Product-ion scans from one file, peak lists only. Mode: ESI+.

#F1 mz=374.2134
57.071:3 70.029:56 84.045:23 84.960:33 86.061:100 87.100:3 89.061:6 110.072:4 116.071:6 129.067:9

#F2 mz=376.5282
57.071:3 60.046:3 70.066:56 72.081:32 84.045:3 84.081:20 84.960:34 86.097:100 87.100:3 89.061:6 110.072:4 116.071:6 129.103:9 136.066:4

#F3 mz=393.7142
60.046:5 70.066:100 71.069:3 74.061:4 84.960:60 88.040:3 89.061:10 102.056:5 102.128:3 110.072:8 112.086:2 116.071:11 136.066:8 143.119:2

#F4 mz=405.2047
57.071:6 60.046:4 70.029:100 71.069:3 72.081:66 84.960:63 87.054:2 87.100:5 89.060:10 102.128:3 116.072:11

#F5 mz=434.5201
57.071:3 70.066:56 72.081:32 74.061:2 84.045:3 84.960:34 86.097:100 87.100:3 89.061:6 102.056:3 116.071:6 120.082:8 133.087:2

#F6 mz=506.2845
60.046:3 69.071:3 70.066:55 84.045:23 86.061:100 87.054:5 110.072:4 116.071:6 129.067:9

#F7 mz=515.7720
57.071:3 70.066:55 72.081:37 84.045:3 84.081:19 84.960:35 86.097:100 87.100:3 89.060:6 116.072:6 129.103:9 133.086:3

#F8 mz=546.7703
57.071:5 60.046:5 70.066:100 71.069:3 84.960:60 87.054:2 89.061:10 110.072:8 116.071:11 136.066:8 143.119:2

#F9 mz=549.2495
60.046:5 70.066:100 71.069:3 84.045:5 84.081:36 87.054:2 110.072:8 112.086:2 116.071:11 136.066:8 155.082:3

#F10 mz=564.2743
57.071:6 60.046:4 70.066:100 71.069:3 72.081:67 84.960:64 87.054:2 89.060:11 102.056:4 102.128:3 116.072:11 120.081:19

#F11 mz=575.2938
57.071:5 60.046:5 70.066:100 71.069:3 72.081:58 84.960:60 87.054:2 89.061:10 102.056:5 116.071:11 143.119:2

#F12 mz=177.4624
57.071:47 89.061:96 97.970:100 102.129:31 133.087:31

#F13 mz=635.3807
90.977:100 158.965:33 174.939:2 191.078:4 226.953:69 242.927:9 362.929:6 430.918:4

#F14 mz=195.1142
57.071:4 70.066:53 72.081:41 84.081:19 84.960:37 86.097:100 87.100:3 89.061:6 110.072:4 116.071:6 129.103:9 133.086:3

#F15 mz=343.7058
60.046:4 70.066:100 71.069:3 72.081:77 84.960:68 87.054:2 89.061:11 102.128:3 116.071:11 136.070:4 143.119:2

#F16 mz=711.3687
57.071:4 70.066:53 72.081:41 84.081:19 84.960:37 86.097:100 87.100:3 89.061:6 116.071:6 120.082:16 129.103:9 133.086:3

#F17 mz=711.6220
57.071:4 70.066:53 72.081:41 84.081:19 84.960:37 86.097:100 87.100:3 89.061:6 110.072:4 116.071:6 129.103:9 133.086:3

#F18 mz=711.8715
57.071:4 70.066:53 72.081:41 84.081:19 84.960:37 86.097:100 87.100:3 89.061:6 110.072:4 116.071:6 129.103:9 133.086:3

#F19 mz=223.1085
70.066:54 72.081:41 84.081:21 86.097:100 89.060:6 91.055:11 115.055:11 117.062:5 118.066:54 132.083:3 142.066:5 143.074:22 146.061:11 188.072:6

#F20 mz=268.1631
84.081:21 86.097:100 87.100:3 91.055:11 115.055:20 118.066:54 119.070:3 129.103:10 130.066:3 132.083:3 142.066:5 143.074:22 146.061:11 188.072:6

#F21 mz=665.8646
90.977:100 106.951:9 158.965:31 191.078:6 226.953:65 242.927:8 362.929:5 430.918:3

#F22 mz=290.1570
70.066:54 86.097:100 87.100:3 91.055:11 115.055:20 118.066:54 119.070:3 130.066:3 132.083:3 142.066:5 143.074:22 146.061:11 188.072:6 205.098:3

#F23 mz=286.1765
69.071:2 74.024:2 84.081:21 86.097:100 110.072:3 116.070:5

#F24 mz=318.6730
57.071:3 70.066:53 72.081:42 84.081:20 84.960:39 86.097:100 87.100:3 89.060:6 110.072:3 116.071:6 133.086:3

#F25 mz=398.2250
72.081:77 84.960:75 89.060:12 91.055:20 115.055:20 117.062:9 118.066:100 120.082:38 127.055:7 133.086:7 142.066:12 143.074:42 146.061:21 188.072:10

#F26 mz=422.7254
72.081:77 84.960:75 91.055:20 115.055:20 117.062:9 118.066:100 120.082:38 127.055:4 130.066:6 132.083:6 142.066:10 144.081:13 146.061:21 188.072:10

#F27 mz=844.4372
57.071:3 70.066:54 72.081:41 84.045:3 84.081:21 84.960:40 86.097:100 87.100:3 89.060:6 110.072:3 116.070:5 120.082:20 129.103:14 133.086:4

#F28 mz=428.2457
57.071:3 70.066:53 72.081:42 84.960:39 86.097:100 87.100:3 89.060:6 91.055:6 117.063:3 120.082:19 127.055:2 130.066:2 132.083:3 133.086:3

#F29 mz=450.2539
57.071:3 69.070:2 70.066:53 72.081:42 84.045:3 84.081:20 84.960:39 86.097:100 87.100:3 89.060:6 116.071:6 120.082:19 130.066:2 133.086:3

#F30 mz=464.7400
56.050:8 74.061:91 84.045:100 102.055:88 166.088:30
